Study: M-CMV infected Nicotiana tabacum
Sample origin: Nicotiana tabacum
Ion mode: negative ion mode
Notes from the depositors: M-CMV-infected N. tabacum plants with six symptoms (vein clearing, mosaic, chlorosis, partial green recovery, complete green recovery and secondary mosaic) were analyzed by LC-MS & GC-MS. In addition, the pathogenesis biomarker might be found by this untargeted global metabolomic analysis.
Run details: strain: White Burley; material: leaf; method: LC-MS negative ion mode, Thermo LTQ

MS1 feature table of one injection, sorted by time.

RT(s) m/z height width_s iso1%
390 316.9 7.6e2 6 -
391 211.0 1.4e3 33 -
391 236.8 1.2e3 25 -
391 328.2 7.4e2 4 -
391 240.0 7.4e2 7 -
392 330.0 8.1e2 3 -
392 338.7 7.7e2 10 -
393 192.1 1.1e3 22 -
393 142.1 1.9e3 27 -
393 246.1 7.8e2 17 -
394 222.2 1.1e3 5 -
395 236.5 1.2e3 2 -
396 82.4 1.3e3 14 -
400 222.1 9.3e2 4 -
402 96.1 1.7e3 4 -
411 178.3 1.8e3 5 -
414 160.2 1.1e3 9 -
427 96.2 1.8e3 5 -
434 178.3 1.9e3 4 -
445 222.2 8.7e2 5 -
